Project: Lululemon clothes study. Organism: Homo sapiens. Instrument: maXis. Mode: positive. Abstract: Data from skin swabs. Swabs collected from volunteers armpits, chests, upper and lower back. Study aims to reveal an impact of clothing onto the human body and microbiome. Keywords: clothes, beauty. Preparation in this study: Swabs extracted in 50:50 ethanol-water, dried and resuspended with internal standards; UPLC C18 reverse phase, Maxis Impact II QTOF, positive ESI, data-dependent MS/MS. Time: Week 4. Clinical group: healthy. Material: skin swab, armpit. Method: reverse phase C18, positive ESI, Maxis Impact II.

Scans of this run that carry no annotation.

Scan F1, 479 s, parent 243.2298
83.0488:7 95.1261:7 97.0882:4 117.0894:5 126.0510:6 131.1090:6 200.0679:6 201.1849:6 215.2013:5 234.2114:8 240.9180:3 243.2302:100

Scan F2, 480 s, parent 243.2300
95.0872:7 98.0993:7 103.0742:9 110.0233:9 115.0916:7 117.0893:9 117.1259:6 121.0857:5 131.1066:4 215.1965:5 225.0855:7 243.2325:100

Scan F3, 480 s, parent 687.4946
153.9084:6 158.9570:8 207.1488:7 214.0208:5 261.1227:4 308.1888:7 321.2314:7 334.0055:7 379.8140:5 438.2791:8 452.3401:8 455.2461:8 506.0981:6 512.0561:7 588.6666:6 603.4614:5 604.4207:5 623.3824:4 640.0549:6 640.6999:7 643.4198:8 664.8931:9 668.5388:5 684.0234:6 684.5287:6 685.5305:5 685.9832:6 687.4995:100

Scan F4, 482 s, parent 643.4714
89.0627:13 157.1086:13 176.1528:11 203.9023:8 207.0797:8 222.9331:10 280.8009:6 299.0760:7 447.2500:14 506.6708:10 541.5294:8 560.4232:6 563.6241:7 594.1138:3 623.4211:9 628.3984:7 639.7112:5 640.5224:11 640.8959:9 641.5863:6 643.4770:100

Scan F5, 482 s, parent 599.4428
87.0445:14 107.9628:14 227.1244:12 233.0844:12 278.1475:18 368.6874:10 368.7218:11 373.0787:15 382.7844:10 395.3302:18 446.7153:9 496.6794:17 514.4464:7 562.7261:7 596.0376:6 597.4095:9 599.4485:100

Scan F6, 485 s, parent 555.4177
261.1165:14 279.2254:13 341.7700:13 347.7751:15 419.7559:11 537.1787:11 537.6727:7 552.6307:14 553.3519:22 555.4214:100

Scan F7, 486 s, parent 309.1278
90.9768:15 159.1151:12 200.8570:10 246.2292:16 258.8748:15 277.2484:3 304.1396:5 307.1895:7 307.2593:16 309.1300:100

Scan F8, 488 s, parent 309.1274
97.1056:15 249.8358:12 297.6829:12 307.2242:15 309.1302:100

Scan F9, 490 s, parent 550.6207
247.9295:64 249.0565:91 282.2988:21 294.9311:94 297.9381:82 299.3491:52 300.3595:70 305.2422:64 384.7440:48 438.7845:39 471.3636:39 472.3629:42 479.2698:70 483.1360:58 503.0971:52 506.3139:67 506.3632:58 511.2371:52 521.3731:18 527.9920:73 537.0049:100 547.4467:45 547.5073:45 548.4909:55 548.6174:55 548.6962:48 548.7615:39

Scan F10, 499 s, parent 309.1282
249.1133:12 307.1102:5 309.1300:100

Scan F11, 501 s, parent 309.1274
83.0812:11 90.9806:15 140.8986:14 184.8938:4 200.8569:12 206.0351:14 245.2238:8 260.8715:13 262.8243:9 291.1224:7 291.2414:14 307.1929:10 309.1282:100

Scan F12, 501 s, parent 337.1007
162.9107:100 205.8867:18 219.0877:85 276.8741:58 277.3050:64 319.2393:61 333.0781:48

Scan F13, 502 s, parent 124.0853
82.0301:23 124.0859:100

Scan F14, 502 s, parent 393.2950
96.9253:13 125.1358:12 149.0300:10 150.0174:11 167.0262:10 226.9327:6 255.1300:9 268.3124:7 279.1486:12 286.8099:12 324.8430:8 333.6526:8 337.1027:8 365.9705:10 372.2220:6 390.6723:8 393.2990:100

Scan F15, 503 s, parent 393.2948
82.9416:10 149.0231:35 184.0204:10 346.7912:15 389.0876:10 391.2078:8 391.2590:9 391.3220:10 393.2968:100

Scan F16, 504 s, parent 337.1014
139.1127:32 149.1309:21 170.1290:11 177.1669:16 208.9096:5 220.9281:16 291.0448:11 317.1897:16 335.1240:18 337.1048:100

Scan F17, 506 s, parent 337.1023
126.1002:14 196.1187:9 254.1325:9 282.9549:12 296.0230:8 321.3193:9 334.2571:7 337.1041:100

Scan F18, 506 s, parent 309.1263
125.1337:27 179.1847:18 182.8931:14 291.2152:14 293.8341:20 309.1305:100

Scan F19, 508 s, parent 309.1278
80.9407:20 155.0941:23 157.1245:5 180.9134:12 201.8604:15 245.2242:8 250.0943:15 292.2622:12 307.1339:11 309.1309:100

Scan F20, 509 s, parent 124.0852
123.0926:11 124.0267:13 124.0882:100

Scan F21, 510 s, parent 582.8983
80.9479:12 97.1019:14 115.1096:12 118.1022:19 173.1519:33 179.0887:14 184.8834:14 220.2302:16 233.1733:13 248.8613:16 266.7720:13 266.8729:19 301.7070:17 311.2242:15 330.1954:12 371.2626:17 379.2559:13 437.2547:16 485.3445:13 552.6870:16 574.7767:31 577.6737:15 580.9763:12 581.3940:11 582.9048:100

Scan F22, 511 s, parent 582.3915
115.1110:33 117.0872:26 147.0903:27 173.1294:44 173.1534:100 175.1609:31 180.9162:29 184.8871:46 195.1215:24 243.1767:36 249.0595:37 250.0977:35 251.1791:33 289.0744:26 290.2437:27 309.2039:24 369.2661:37 389.0331:23 407.2511:24 530.1401:33 534.0540:23 550.3812:39 571.9298:60 579.4268:38 579.9171:39 580.4236:26

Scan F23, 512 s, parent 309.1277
101.0584:22 172.1900:4 242.8383:20 271.2107:18 309.1306:100

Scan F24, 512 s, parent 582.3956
99.0842:32 115.1105:100 117.0884:36 133.0844:28 137.1375:28 173.1216:37 173.1550:47 174.1083:31 174.1492:32 174.1648:39 233.1734:26 272.1923:31 301.2160:34 307.2775:39 366.1234:31 369.2624:31 429.3000:28 430.3033:28 505.3643:43 543.3864:30 545.3640:26 558.6490:26 560.9814:26 572.9163:31 579.8873:34 579.9317:66

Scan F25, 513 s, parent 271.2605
103.0763:21 109.0855:11 117.0885:11 131.1045:17 139.0307:6 186.1828:13 217.1293:10 242.1623:11 243.2420:17 247.8699:17 253.2191:20 261.2454:17 268.8513:10 271.2633:100

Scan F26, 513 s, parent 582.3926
81.0195:6 115.0788:7 115.1130:8 173.1531:7 174.1606:9 184.8832:6 231.2006:8 257.9722:6 261.2354:6 267.1524:8 272.6981:9 290.2672:7 296.3002:9 300.8839:8 309.0880:9 322.1101:7 360.7812:6 365.0263:8 388.8010:7 414.7480:6 487.3070:6 502.3686:8 579.4118:8 579.9392:9 580.2845:7 580.4155:9 580.4861:6 582.4012:100

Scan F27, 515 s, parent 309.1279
281.1614:8 283.8962:10 291.2616:9 307.2486:14 309.1301:100

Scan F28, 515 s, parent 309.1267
90.9768:10 159.0674:10 182.8954:11 246.2228:10 268.2991:11 274.8891:18 280.8611:13 289.0467:15 309.1307:100

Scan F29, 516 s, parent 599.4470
81.0302:18 115.1193:23 158.9795:21 163.1140:11 173.1448:11 180.9802:14 186.1225:20 190.8882:14 190.9074:16 263.1214:15 265.1021:16 269.2688:16 300.8145:16 324.8067:12 347.1693:16 399.2721:11 433.0413:16 445.3067:14 482.7540:22 487.3197:11 525.0798:13 544.6392:13 596.3930:22 596.4756:18 596.5827:12 597.4125:23 597.5316:15 599.4449:100

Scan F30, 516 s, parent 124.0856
123.0832:21 123.0976:29 124.0866:100 124.1352:27
